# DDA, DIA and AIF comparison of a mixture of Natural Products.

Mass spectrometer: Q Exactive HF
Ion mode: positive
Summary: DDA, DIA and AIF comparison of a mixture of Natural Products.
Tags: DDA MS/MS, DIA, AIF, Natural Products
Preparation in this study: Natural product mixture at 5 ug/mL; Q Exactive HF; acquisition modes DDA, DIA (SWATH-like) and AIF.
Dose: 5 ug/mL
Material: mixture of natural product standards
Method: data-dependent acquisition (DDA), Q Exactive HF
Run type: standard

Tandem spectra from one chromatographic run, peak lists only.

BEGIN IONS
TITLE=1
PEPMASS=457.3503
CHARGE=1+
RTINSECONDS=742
457.352 999
352.130 47
304.213 41
303.337 107
301.966 47
240.077 43
225.155 43
184.980 77
184.889 56
177.011 44
169.166 45
74.097 50
END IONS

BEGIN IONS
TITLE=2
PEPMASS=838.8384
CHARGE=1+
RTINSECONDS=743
430.914 50
362.926 169
294.939 52
226.951 999
158.964 476
90.977 454
END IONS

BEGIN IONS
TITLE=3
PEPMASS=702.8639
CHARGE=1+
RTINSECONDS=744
362.926 49
226.951 999
158.964 658
90.977 729
END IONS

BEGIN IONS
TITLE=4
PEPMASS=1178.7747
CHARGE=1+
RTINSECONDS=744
566.889 23
498.903 68
430.914 305
362.926 262
303.332 37
294.940 70
226.952 999
158.964 383
90.977 255
END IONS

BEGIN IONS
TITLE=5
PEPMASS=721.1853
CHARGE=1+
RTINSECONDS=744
721.178 999
689.269 123
662.280 61
661.278 129
632.965 44
629.257 109
604.715 43
575.237 113
353.701 50
90.977 61
END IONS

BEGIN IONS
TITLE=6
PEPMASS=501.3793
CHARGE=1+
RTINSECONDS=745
501.378 999
444.533 56
383.000 59
226.952 89
161.018 86
158.964 164
97.961 52
94.916 51
90.977 238
85.992 49
74.097 71
56.014 63
END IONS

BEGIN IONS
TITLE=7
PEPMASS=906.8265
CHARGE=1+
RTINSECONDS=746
430.913 104
362.926 210
294.939 66
226.952 999
158.964 488
90.977 482
END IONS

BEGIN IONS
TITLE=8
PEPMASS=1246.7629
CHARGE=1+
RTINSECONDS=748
566.889 41
498.903 88
430.914 302
362.926 305
294.941 42
226.952 999
158.964 315
90.977 173
END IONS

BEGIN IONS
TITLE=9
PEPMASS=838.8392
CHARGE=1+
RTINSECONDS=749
430.912 38
362.927 161
294.939 45
226.952 999
158.964 474
90.977 472
END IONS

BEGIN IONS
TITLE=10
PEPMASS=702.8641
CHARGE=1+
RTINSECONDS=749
362.927 53
294.938 23
226.952 999
158.964 593
90.977 725
END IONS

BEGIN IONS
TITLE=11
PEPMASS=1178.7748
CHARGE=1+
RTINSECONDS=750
566.882 28
498.899 57
430.914 284
362.926 284
303.310 23
294.940 64
226.952 999
158.964 347
90.977 249
END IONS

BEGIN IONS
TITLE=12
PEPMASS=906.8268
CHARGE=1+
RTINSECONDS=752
430.915 89
362.927 216
303.328 28
294.939 57
226.952 999
158.964 424
90.977 394
END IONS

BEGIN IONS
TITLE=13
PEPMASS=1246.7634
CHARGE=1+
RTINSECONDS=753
566.888 51
498.902 88
430.914 314
362.926 274
303.324 22
294.939 69
226.952 999
158.964 347
90.977 195
END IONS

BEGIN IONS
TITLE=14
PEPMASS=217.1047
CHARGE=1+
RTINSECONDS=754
217.105 999
118.938 28
90.977 123
80.948 429
79.036 23
62.982 112
END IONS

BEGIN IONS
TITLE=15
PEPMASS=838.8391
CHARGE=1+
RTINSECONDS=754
430.913 47
362.926 189
294.939 53
226.952 999
158.964 524
90.977 496
END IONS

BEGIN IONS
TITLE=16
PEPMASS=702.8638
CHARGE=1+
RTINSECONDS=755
362.927 59
294.939 29
226.952 999
158.964 598
90.977 720
END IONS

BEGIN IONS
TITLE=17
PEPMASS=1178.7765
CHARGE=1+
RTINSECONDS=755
566.888 25
498.901 73
430.914 274
362.926 297
294.939 69
226.952 999
158.964 337
90.977 221
END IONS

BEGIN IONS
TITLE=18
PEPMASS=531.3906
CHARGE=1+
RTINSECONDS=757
531.388 999
327.799 35
303.334 67
226.952 59
190.971 41
182.031 29
158.964 125
90.977 298
89.923 29
76.052 31
64.978 48
59.042 38
END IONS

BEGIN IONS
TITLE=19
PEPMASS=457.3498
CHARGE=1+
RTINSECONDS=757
457.348 999
220.777 102
184.979 61
184.889 49
72.979 33
END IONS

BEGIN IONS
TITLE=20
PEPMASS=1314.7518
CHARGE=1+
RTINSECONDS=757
634.877 31
566.885 78
498.899 120
430.914 330
362.926 303
303.315 22
294.940 60
226.952 999
216.998 99
158.964 297
90.977 176
END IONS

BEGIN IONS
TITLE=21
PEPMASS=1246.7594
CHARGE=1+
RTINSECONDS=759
634.875 24
566.889 45
498.902 110
430.914 350
362.926 270
294.939 67
226.952 999
158.964 324
90.977 196
END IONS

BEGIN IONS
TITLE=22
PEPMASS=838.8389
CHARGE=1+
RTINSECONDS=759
430.914 45
362.927 165
294.940 57
226.952 999
158.964 529
90.977 469
END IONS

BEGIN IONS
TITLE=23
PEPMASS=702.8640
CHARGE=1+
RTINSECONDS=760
362.926 53
294.939 28
226.952 999
158.964 619
90.977 685
END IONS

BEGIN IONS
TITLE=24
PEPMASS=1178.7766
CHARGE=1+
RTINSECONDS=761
566.887 40
498.901 68
430.914 304
362.926 322
294.939 64
226.952 999
218.239 37
158.964 380
90.977 276
END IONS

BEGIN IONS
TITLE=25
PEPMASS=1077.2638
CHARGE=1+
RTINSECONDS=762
1077.264 999
758.352 16
478.371 14
430.915 40
362.927 37
303.354 24
303.312 39
226.952 214
158.964 134
90.977 146
END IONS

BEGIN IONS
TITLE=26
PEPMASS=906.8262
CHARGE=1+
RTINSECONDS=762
430.914 71
362.926 183
294.939 50
226.952 999
158.964 456
90.977 419
END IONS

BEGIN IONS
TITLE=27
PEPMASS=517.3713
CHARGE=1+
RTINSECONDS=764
517.372 999
303.320 235
201.051 56
183.995 45
90.977 106
END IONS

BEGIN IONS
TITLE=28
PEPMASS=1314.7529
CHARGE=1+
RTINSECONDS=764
634.873 23
566.890 72
498.901 104
430.914 317
362.926 281
303.329 22
294.939 56
226.952 999
158.964 309
90.977 165
END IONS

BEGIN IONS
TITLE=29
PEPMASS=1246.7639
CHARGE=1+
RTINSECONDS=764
566.888 42
498.900 101
430.914 326
362.927 259
294.941 63
226.952 999
217.843 55
158.964 337
90.977 231
END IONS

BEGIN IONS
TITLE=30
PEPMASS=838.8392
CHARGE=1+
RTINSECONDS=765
430.911 53
362.926 179
294.939 45
226.952 999
158.964 504
90.977 482
END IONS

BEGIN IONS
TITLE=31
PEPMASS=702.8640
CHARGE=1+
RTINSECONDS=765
362.927 53
294.939 28
226.952 999
158.964 639
90.977 746
END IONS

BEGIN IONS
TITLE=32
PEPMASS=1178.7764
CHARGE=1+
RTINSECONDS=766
566.885 33
498.905 54
430.914 277
362.927 257
303.324 38
294.938 50
226.952 999
158.964 350
90.977 220
END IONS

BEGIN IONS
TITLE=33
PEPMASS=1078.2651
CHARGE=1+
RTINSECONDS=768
1078.264 999
983.342 40
461.787 34
424.401 34
361.027 35
303.334 77
265.961 41
226.951 136
216.853 245
195.036 35
158.964 97
134.082 37
90.977 98
90.896 34
79.032 38
END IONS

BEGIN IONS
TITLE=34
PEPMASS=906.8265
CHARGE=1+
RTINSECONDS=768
430.915 80
362.926 204
294.939 60
226.951 999
158.964 473
90.977 428
END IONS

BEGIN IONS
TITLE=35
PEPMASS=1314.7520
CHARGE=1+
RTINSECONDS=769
634.875 39
566.886 91
498.900 118
430.914 332
362.926 302
303.320 24
294.939 35
226.951 999
158.964 297
90.977 195
END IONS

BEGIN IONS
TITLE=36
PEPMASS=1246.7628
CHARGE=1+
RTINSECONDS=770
566.887 34
498.901 108
430.914 339
362.926 316
303.334 20
294.939 65
226.951 999
158.964 332
90.977 201
END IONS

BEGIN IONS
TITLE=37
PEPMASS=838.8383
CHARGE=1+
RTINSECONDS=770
430.915 59
362.926 184
294.939 59
226.952 999
158.964 548
90.977 512
END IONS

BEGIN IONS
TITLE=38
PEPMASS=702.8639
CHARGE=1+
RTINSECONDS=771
362.926 55
294.939 32
226.952 999
158.964 659
90.977 732
END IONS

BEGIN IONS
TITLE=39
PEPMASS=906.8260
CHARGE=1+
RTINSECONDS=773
430.913 94
362.926 217
294.939 65
226.952 999
158.964 460
90.977 404
END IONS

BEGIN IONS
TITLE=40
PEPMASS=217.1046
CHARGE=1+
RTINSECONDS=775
217.105 999
94.040 37
90.977 146
80.948 503
78.090 23
62.982 127
END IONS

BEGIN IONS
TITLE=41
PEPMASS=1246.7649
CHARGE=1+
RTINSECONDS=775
566.892 45
498.898 77
430.914 288
362.926 283
294.940 53
226.952 999
218.119 50
158.964 331
90.977 205
END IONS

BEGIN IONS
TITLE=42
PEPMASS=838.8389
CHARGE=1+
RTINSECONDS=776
430.914 41
362.926 147
294.939 49
226.952 999
158.964 526
90.977 462
END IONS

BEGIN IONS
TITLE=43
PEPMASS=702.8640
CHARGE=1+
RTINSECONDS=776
362.927 50
294.938 34
226.952 999
158.964 571
90.977 657
END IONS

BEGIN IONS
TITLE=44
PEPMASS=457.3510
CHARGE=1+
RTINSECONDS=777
457.349 999
303.321 139
252.968 47
184.979 76
184.889 52
104.867 50
66.914 44
END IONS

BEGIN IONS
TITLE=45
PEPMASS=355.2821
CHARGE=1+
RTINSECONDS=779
355.282 999
303.336 68
104.014 37
90.977 62
END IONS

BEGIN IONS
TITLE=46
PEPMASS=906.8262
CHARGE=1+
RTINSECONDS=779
430.914 87
362.926 207
294.939 57
226.952 999
158.964 476
90.977 439
END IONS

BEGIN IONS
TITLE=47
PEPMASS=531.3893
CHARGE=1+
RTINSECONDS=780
531.388 999
497.600 50
476.167 44
226.950 61
190.970 60
158.964 117
90.977 283
79.924 42
78.014 43
59.045 41
END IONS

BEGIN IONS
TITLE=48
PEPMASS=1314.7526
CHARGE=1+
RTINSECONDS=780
702.859 23
634.878 25
566.890 69
498.898 100
430.913 312
362.926 276
294.939 65
226.952 999
158.964 273
90.977 166
END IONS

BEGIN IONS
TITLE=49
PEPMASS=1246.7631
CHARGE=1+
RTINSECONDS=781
566.888 46
498.899 79
430.913 310
362.926 281
303.329 24
294.939 59
226.952 999
158.964 368
90.977 224
END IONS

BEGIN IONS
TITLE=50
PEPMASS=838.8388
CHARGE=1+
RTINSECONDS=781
430.914 49
362.926 190
294.939 66
226.952 999
158.964 484
90.977 448
END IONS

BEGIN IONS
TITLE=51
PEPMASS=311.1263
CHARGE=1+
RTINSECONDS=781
311.127 513
303.333 178
287.049 33
234.246 36
226.010 35
175.034 242
142.939 999
131.146 34
100.130 37
END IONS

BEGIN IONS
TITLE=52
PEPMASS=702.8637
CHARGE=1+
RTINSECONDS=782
362.926 53
294.938 35
226.952 999
158.964 619
90.977 679
END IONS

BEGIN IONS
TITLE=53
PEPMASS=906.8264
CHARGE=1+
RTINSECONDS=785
430.914 73
362.926 200
303.331 21
294.939 62
226.952 999
158.964 475
90.977 427
END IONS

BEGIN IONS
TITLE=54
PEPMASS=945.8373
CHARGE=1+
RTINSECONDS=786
550.745 67
401.937 125
362.926 158
303.337 219
280.256 60
265.963 933
226.951 999
197.975 189
158.964 609
129.988 518
90.977 523
66.051 55
END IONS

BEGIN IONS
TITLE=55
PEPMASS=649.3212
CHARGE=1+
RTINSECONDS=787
649.317 999
564.852 38
529.371 240
144.914 28
122.165 29
90.977 49
77.009 31
END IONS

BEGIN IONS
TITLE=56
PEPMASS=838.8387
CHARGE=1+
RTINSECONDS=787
430.914 49
362.926 173
294.939 52
226.952 999
158.964 501
90.977 463
END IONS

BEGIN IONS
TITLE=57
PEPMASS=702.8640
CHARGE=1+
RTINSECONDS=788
362.926 51
294.939 27
226.952 999
158.964 648
90.977 739
END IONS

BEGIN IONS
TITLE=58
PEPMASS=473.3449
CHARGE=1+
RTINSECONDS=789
473.346 999
379.463 46
303.312 137
142.939 89
132.988 134
64.978 55
61.961 42
END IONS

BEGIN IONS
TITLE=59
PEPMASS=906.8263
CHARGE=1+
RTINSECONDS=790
430.914 79
362.926 189
294.939 54
226.951 999
158.964 486
90.977 457
END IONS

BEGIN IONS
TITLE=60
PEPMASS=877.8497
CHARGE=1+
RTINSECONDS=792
854.061 59
724.488 118
401.937 152
362.925 97
333.950 87
265.963 999
226.952 834
198.957 64
197.975 209
158.964 542
129.988 710
129.849 57
90.977 385
END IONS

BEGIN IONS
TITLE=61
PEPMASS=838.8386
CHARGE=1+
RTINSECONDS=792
430.915 57
362.926 183
294.939 58
226.951 999
158.964 484
90.977 469
END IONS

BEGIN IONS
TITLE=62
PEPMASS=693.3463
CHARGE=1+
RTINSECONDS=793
693.336 999
675.406 137
599.380 16
573.397 283
479.294 44
461.283 52
303.333 55
239.084 26
226.950 18
216.922 17
195.058 20
148.981 19
142.938 28
90.977 26
77.044 15
77.036 39
END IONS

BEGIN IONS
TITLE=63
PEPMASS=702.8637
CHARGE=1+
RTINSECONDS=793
362.927 53
294.939 27
226.952 999
158.964 619
90.977 689
END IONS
